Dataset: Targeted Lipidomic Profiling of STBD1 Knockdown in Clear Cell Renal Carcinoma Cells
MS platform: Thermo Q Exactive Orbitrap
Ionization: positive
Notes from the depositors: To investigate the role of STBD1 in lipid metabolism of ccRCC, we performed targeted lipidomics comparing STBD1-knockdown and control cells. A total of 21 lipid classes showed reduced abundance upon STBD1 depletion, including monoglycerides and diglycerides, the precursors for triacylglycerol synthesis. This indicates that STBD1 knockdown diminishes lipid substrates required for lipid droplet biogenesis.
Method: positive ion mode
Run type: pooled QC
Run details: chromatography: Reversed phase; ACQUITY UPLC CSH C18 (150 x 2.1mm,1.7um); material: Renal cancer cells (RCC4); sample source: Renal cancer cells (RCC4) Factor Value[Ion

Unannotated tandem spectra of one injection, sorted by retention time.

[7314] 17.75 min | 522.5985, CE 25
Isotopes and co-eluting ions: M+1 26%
170.0350 ... 2.3 | 184.0742 ... 3.1 | 305.2065 ... 2.4 | 323.9337 ... 2.1 | 341.0697 ... 2.0 | 522.5982 ... 100.0

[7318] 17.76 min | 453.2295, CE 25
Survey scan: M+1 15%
97.4844 ... 10.1 | 102.1283 ... 100.0

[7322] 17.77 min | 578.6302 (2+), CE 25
82.1863 ... 1.0 | 95.0862 ... 1.5 | 97.4846 ... 1.3 | 110.0152 ... 1.1 | 184.0637 ... 1.0 | 395.0755 ... 1.0 | 446.4857 ... 1.1 | 543.8877 ... 1.4 | 578.6294 ... 100.0 | 591.6188 ... 3.1

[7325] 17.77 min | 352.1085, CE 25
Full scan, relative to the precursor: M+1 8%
102.1283 ... 100.0

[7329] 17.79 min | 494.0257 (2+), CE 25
97.4786 ... 12.4 | 97.4854 ... 19.8 | 141.1024 ... 16.8 | 184.1439 ... 13.6 | 282.3156 ... 100.0 | 327.3730 ... 27.3 | 331.8487 ... 9.8 | 353.3714 ... 19.4 | 456.9818 ... 11.6 | 472.5053 ... 86.6 | 473.0067 ... 30.4 | 485.5097 ... 14.2 | 494.0236 ... 18.4 | 565.6365 ... 19.4 | 660.6772 ... 25.8 | 687.7200 ... 10.9 | 705.7359 ... 58.3 | 706.7376 ... 17.6

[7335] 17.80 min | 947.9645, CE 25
83.1497 ... 1.2 | 85.3402 ... 1.2 | 97.4801 ... 1.6 | 105.3225 ... 2.7 | 105.3302 ... 5.0 | 911.8205 ... 1.3 | 947.9637 ... 100.0

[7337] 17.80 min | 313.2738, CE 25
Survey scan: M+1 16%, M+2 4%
80.9484 ... 36.4 | 81.0707 ... 47.8 | 83.0860 ... 23.9 | 85.1019 ... 37.5 | 95.0860 ... 39.7 | 97.1016 ... 23.6 | 109.1016 ... 46.6 | 123.1170 ... 19.7 | 162.8367 ... 20.1 | 211.1846 ... 19.3 | 217.1954 ... 35.9 | 271.2251 ... 69.7 | 313.2730 ... 100.0

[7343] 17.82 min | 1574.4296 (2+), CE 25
91.0580 ... 34.7 | 149.0452 ... 14.1 | 167.0556 ... 49.6 | 221.0843 ... 19.8 | 225.0427 ... 50.4 | 226.0434 ... 12.9 | 239.0948 ... 100.0 | 240.0947 ... 16.5 | 285.0098 ... 23.7 | 295.1030 ... 19.0 | 299.0617 ... 92.5 | 300.0626 ... 17.9 | 355.0698 ... 90.0 | 356.0703 ... 28.4 | 359.0287 ... 49.3 | 360.0287 ... 14.3 | 429.0892 ... 36.6 | 430.0897 ... 16.0

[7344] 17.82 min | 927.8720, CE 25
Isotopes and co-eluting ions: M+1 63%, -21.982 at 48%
81.9307 ... 3.5 | 103.0966 ... 4.7 | 148.8452 ... 3.5 | 453.9760 ... 4.1 | 459.2712 ... 3.2 | 658.0843 ... 3.3 | 857.0429 ... 3.5 | 927.8724 ... 100.0

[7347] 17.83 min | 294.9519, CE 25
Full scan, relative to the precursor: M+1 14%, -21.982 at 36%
121.1013 ... 20.3 | 147.8578 ... 16.0 | 277.2167 ... 45.5 | 294.9531 ... 100.0

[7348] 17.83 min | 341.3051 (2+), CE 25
95.0859 ... 68.3 | 128.3670 ... 36.2 | 173.2475 ... 30.4 | 176.9162 ... 33.3 | 185.9429 ... 31.8 | 187.7861 ... 36.0 | 244.9380 ... 36.1 | 254.7518 ... 33.8 | 299.2567 ... 44.4 | 341.3055 ... 71.4 | 362.5389 ... 39.5 | 499.5502 ... 38.6 | 580.2598 ... 100.0 | 580.3487 ... 64.6

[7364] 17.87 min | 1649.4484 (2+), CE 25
91.0580 ... 37.6 | 149.0450 ... 15.5 | 167.0556 ... 46.4 | 221.0843 ... 21.3 | 225.0429 ... 47.1 | 239.0950 ... 100.0 | 240.0955 ... 23.2 | 285.0098 ... 21.8 | 295.1037 ... 14.1 | 299.0617 ... 80.6 | 300.0629 ... 23.2 | 301.0588 ... 15.4 | 355.0699 ... 75.2 | 356.0711 ... 34.2 | 357.0681 ... 19.7 | 359.0283 ... 41.2 | 360.0291 ... 14.1 | 429.0890 ... 25.7

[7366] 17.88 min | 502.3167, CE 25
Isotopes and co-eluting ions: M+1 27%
88.1126 ... 100.0 | 134.9124 ... 10.0 | 134.9910 ... 9.4 | 151.9493 ... 10.7 | 229.2396 ... 9.8 | 355.1988 ... 11.1 | 470.8078 ... 10.2

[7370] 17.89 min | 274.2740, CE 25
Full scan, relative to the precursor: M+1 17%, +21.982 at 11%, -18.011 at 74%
128.8938 ... 1.7 | 274.2740 ... 100.0

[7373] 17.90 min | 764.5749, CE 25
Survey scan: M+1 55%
102.1283 ... 100.0

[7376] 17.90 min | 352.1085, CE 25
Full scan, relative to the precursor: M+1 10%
87.4160 ... 5.1 | 87.8155 ... 4.7 | 97.4823 ... 15.8 | 102.1283 ... 100.0 | 148.4179 ... 6.0 | 184.9391 ... 4.8 | 215.3371 ... 5.7 | 270.3084 ... 5.7

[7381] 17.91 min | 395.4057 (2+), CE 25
76.4951 ... 10.9 | 80.6146 ... 10.9 | 97.4825 ... 17.1 | 180.7487 ... 9.3 | 184.2159 ... 9.5 | 210.1203 ... 9.7 | 353.4952 ... 9.1 | 386.8919 ... 96.0 | 387.3928 ... 20.5 | 395.4050 ... 100.0 | 580.2935 ... 40.6 | 655.3730 ... 10.3

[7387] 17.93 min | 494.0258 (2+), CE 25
97.4816 ... 11.8 | 141.1024 ... 10.7 | 188.9614 ... 9.7 | 282.3157 ... 96.2 | 327.3731 ... 20.0 | 343.9240 ... 9.6 | 353.3690 ... 20.9 | 456.9778 ... 14.1 | 472.5042 ... 100.0 | 473.0051 ... 24.9 | 485.5102 ... 16.9 | 494.0245 ... 15.8 | 553.5947 ... 9.8 | 565.6380 ... 27.5 | 579.1527 ... 9.8 | 660.6767 ... 16.7 | 705.7335 ... 42.9 | 939.5471 ... 10.6

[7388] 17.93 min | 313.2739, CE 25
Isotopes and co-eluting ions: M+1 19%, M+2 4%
81.0704 ... 32.3 | 83.0863 ... 25.3 | 95.0861 ... 41.3 | 97.1018 ... 19.9 | 109.1022 ... 34.1 | 118.0314 ... 21.9 | 123.1171 ... 23.1 | 190.0944 ... 19.3 | 271.2255 ... 47.6 | 289.2738 ... 18.9 | 313.2732 ... 100.0

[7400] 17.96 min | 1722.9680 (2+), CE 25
91.0580 ... 30.5 | 149.0449 ... 12.9 | 167.0553 ... 39.3 | 221.0845 ... 24.6 | 225.0430 ... 61.9 | 226.0439 ... 12.8 | 239.0950 ... 100.0 | 240.0958 ... 20.5 | 281.0532 ... 12.5 | 285.0102 ... 22.1 | 299.0619 ... 96.6 | 300.0633 ... 22.1 | 301.0596 ... 16.7 | 355.0706 ... 81.5 | 356.0681 ... 24.2 | 359.0278 ... 40.2 | 360.0277 ... 14.8 | 429.0902 ... 20.6

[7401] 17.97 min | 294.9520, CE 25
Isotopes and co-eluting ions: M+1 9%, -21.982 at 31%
81.0709 ... 18.3 | 191.0550 ... 17.5 | 211.7552 ... 19.3 | 231.7484 ... 17.2 | 277.2165 ... 40.1 | 294.9521 ... 100.0

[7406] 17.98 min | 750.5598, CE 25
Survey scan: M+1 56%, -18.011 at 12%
88.1127 ... 100.0 | 102.1281 ... 4.3 | 230.1719 ... 5.0

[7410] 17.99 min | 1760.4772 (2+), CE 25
91.0580 ... 37.3 | 149.0450 ... 15.6 | 167.0555 ... 50.1 | 221.0848 ... 14.4 | 225.0434 ... 56.0 | 239.0949 ... 84.6 | 240.0961 ... 24.3 | 241.0939 ... 16.4 | 285.0090 ... 24.6 | 299.0614 ... 100.0 | 300.0627 ... 18.7 | 355.0699 ... 76.7 | 356.0704 ... 36.8 | 357.0667 ... 20.3 | 359.0289 ... 41.4 | 360.0280 ... 16.5 | 429.0887 ... 24.0 | 430.0904 ... 15.6

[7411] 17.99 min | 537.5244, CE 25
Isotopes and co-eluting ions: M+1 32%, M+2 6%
81.0706 ... 31.6 | 85.1019 ... 100.0 | 88.1132 ... 30.4 | 101.9760 ... 29.4 | 295.9571 ... 33.1 | 300.0613 ... 33.1 | 389.0482 ... 36.7 | 445.5046 ... 35.5

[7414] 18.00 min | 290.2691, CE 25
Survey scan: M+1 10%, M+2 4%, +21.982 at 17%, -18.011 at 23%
89.9267 ... 4.7 | 215.0190 ... 4.5 | 228.2080 ... 5.2 | 230.9946 ... 3.8 | 242.2476 ... 19.2 | 290.2674 ... 100.0

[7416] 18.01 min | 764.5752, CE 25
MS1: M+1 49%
102.1283 ... 100.0

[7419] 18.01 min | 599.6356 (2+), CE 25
97.4848 ... 3.1 | 163.2944 ... 1.3 | 338.8359 ... 2.5 | 372.0072 ... 1.4 | 480.7862 ... 1.4 | 504.3460 ... 1.4 | 522.5978 ... 5.2 | 548.6145 ... 4.6 | 549.6183 ... 1.7 | 599.6351 ... 100.0 | 942.8068 ... 1.6 | 961.2708 ... 1.4

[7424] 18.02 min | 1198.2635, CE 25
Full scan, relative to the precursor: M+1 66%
548.6134 ... 100.0 | 1180.2478 ... 21.5 | 1198.2632 ... 15.9

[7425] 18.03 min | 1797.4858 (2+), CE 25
91.0581 ... 34.2 | 149.0446 ... 13.2 | 167.0556 ... 47.7 | 221.0843 ... 20.9 | 225.0428 ... 64.5 | 239.0948 ... 100.0 | 240.0946 ... 26.2 | 285.0093 ... 28.7 | 299.0620 ... 75.3 | 300.0617 ... 13.3 | 355.0699 ... 80.0 | 356.0710 ... 27.6 | 357.0703 ... 14.6 | 359.0283 ... 34.3 | 360.0283 ... 17.0 | 429.0881 ... 23.1 | 580.2825 ... 22.4 | 3580.5364 ... 13.4

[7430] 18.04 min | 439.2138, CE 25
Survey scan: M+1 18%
88.1129 ... 36.8 | 90.9656 ... 8.8 | 102.1283 ... 100.0 | 301.1440 ... 9.0

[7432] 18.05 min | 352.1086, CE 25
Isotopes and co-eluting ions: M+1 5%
102.1282 ... 100.0 | 203.7983 ... 7.5 | 221.0219 ... 7.0 | 227.8415 ... 6.8

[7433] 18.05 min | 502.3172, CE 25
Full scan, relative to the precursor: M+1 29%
88.1128 ... 100.0 | 94.8835 ... 10.5 | 133.0862 ... 10.6 | 348.2250 ... 10.1

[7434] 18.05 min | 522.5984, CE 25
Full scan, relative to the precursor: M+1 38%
153.1758 ... 2.9 | 181.8720 ... 2.7 | 204.1080 ... 2.7 | 380.2157 ... 3.0 | 522.5980 ... 100.0

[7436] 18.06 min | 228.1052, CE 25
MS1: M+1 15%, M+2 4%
83.0863 ... 2.1 | 95.0862 ... 4.3 | 106.0658 ... 2.8 | 175.1475 ... 3.1 | 185.0497 ... 2.0 | 186.0585 ... 6.2 | 193.1591 ... 2.5 | 204.8042 ... 1.6 | 228.1050 ... 100.0

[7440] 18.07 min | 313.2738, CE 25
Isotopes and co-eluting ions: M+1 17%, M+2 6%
81.0706 ... 31.7 | 83.0861 ... 23.3 | 95.0860 ... 35.2 | 97.1016 ... 22.2 | 109.1015 ... 31.7 | 158.0045 ... 18.7 | 271.2248 ... 23.8 | 313.2720 ... 100.0

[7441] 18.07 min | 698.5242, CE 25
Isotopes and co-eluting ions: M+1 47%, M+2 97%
77.6136 ... 4.6 | 78.1883 ... 2.9 | 97.4795 ... 6.2 | 97.4854 ... 7.4 | 201.3926 ... 4.0 | 210.6026 ... 3.5 | 698.5247 ... 100.0

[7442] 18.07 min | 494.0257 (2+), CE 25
86.1604 ... 14.8 | 97.4811 ... 22.8 | 105.3490 ... 15.5 | 141.1026 ... 18.5 | 282.3167 ... 100.0 | 327.3729 ... 34.4 | 353.3727 ... 29.1 | 364.6795 ... 14.7 | 456.9809 ... 20.6 | 472.5042 ... 97.9 | 619.6963 ... 18.7 | 660.6785 ... 23.7 | 705.7300 ... 53.3

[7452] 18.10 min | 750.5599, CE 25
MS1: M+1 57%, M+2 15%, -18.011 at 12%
88.1127 ... 100.0

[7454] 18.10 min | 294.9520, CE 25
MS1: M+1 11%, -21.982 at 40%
139.0327 ... 18.6 | 277.2160 ... 26.2 | 294.9525 ... 100.0

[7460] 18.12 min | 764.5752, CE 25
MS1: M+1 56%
102.1282 ... 100.0

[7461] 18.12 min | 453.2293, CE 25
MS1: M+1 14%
97.4825 ... 17.4 | 102.1282 ... 100.0

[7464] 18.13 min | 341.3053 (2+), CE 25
78.4250 ... 30.9 | 83.0596 ... 25.4 | 95.0859 ... 54.1 | 96.4996 ... 25.4 | 97.4826 ... 100.0 | 113.3030 ... 24.5 | 209.9920 ... 27.9 | 231.1380 ... 28.0 | 299.2561 ... 38.4 | 341.3063 ... 54.8 | 610.4938 ... 27.5

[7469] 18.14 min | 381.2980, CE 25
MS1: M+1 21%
80.9356 ... 39.3 | 81.3909 ... 34.8 | 81.6842 ... 34.3 | 91.2529 ... 32.8 | 97.4831 ... 50.0 | 232.1609 ... 46.9 | 252.3848 ... 34.6 | 381.3019 ... 100.0

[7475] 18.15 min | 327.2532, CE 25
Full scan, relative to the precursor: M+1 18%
80.9491 ... 19.9 | 81.0706 ... 33.7 | 83.0862 ... 23.9 | 89.0604 ... 55.3 | 95.0861 ... 56.0 | 109.1014 ... 54.5 | 123.1174 ... 30.6 | 127.1118 ... 100.0 | 133.0869 ... 24.3 | 180.7776 ... 23.0 | 327.2523 ... 93.6

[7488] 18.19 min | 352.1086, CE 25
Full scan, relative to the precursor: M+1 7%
80.9104 ... 8.9 | 102.1282 ... 100.0 | 184.0570 ... 8.7 | 191.0852 ... 9.2 | 292.0006 ... 9.3

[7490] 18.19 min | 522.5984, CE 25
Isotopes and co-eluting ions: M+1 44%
80.1515 ... 3.0 | 81.2482 ... 3.0 | 90.8746 ... 3.2 | 97.4812 ... 6.4 | 149.3210 ... 3.2 | 522.5977 ... 100.0

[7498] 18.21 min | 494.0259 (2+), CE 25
75.1861 ... 14.0 | 75.7382 ... 13.5 | 77.0866 ... 14.3 | 97.4824 ... 36.0 | 141.1024 ... 16.3 | 150.1256 ... 14.1 | 184.1450 ... 16.6 | 214.7737 ... 17.5 | 215.9221 ... 16.3 | 282.3151 ... 100.0 | 327.3705 ... 23.5 | 472.5038 ... 71.5 | 473.0071 ... 26.2 | 516.6093 ... 17.0 | 520.8069 ... 16.5 | 705.7269 ... 37.4

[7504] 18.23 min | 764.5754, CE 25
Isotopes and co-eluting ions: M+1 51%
102.1282 ... 100.0

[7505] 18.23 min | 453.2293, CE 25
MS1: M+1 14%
97.4832 ... 17.1 | 102.1282 ... 100.0

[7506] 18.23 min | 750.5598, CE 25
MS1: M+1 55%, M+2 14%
88.1127 ... 100.0

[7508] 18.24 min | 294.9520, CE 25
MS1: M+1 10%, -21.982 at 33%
202.0140 ... 19.0 | 253.1828 ... 21.8 | 294.9518 ... 100.0

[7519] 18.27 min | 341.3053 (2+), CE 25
81.0709 ... 64.1 | 95.0860 ... 56.5 | 97.4816 ... 74.0 | 99.7747 ... 40.2 | 106.2953 ... 40.7 | 121.8043 ... 46.2 | 123.1163 ... 66.7 | 138.1421 ... 48.0 | 222.9186 ... 47.3 | 241.9552 ... 44.4 | 321.8384 ... 47.6 | 341.3058 ... 100.0 | 359.0311 ... 54.8 | 445.1086 ... 49.3 | 567.5904 ... 44.0

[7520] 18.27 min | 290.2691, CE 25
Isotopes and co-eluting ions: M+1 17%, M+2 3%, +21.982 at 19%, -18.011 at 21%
77.8773 ... 4.2 | 122.0818 ... 4.8 | 242.2477 ... 19.9 | 284.7224 ... 4.7 | 290.2669 ... 100.0

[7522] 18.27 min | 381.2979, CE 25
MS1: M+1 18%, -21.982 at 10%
123.0305 ... 31.6 | 140.1487 ... 31.5 | 302.8151 ... 30.5 | 381.2982 ... 100.0

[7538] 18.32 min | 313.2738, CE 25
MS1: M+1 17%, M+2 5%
95.0860 ... 47.2 | 123.1166 ... 23.7 | 166.9100 ... 25.0 | 271.2262 ... 32.9 | 313.2732 ... 100.0

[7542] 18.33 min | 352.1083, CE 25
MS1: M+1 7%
102.1283 ... 100.0 | 223.1055 ... 7.4 | 337.7201 ... 7.8

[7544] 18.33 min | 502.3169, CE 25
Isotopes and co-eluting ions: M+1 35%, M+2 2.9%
87.3253 ... 13.1 | 88.1127 ... 100.0 | 93.4837 ... 10.6 | 97.4836 ... 18.5 | 122.4754 ... 12.6 | 132.8710 ... 12.2

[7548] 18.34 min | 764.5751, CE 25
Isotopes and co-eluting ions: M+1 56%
102.1282 ... 100.0

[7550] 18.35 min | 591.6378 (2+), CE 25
93.1597 ... 1.4 | 97.4812 ... 3.8 | 126.2311 ... 1.3 | 167.5435 ... 1.4 | 175.5802 ... 1.5 | 413.5345 ... 1.5 | 591.6370 ... 100.0 | 634.6631 ... 2.0

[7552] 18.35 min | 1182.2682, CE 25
117.1426 ... 3.1 | 141.1023 ... 5.7 | 523.8181 ... 3.5 | 534.5936 ... 7.2 | 548.6117 ... 42.4 | 634.6558 ... 12.2 | 660.6736 ... 5.1 | 662.6901 ... 6.8 | 1015.4724 ... 4.4 | 1182.2666 ... 100.0
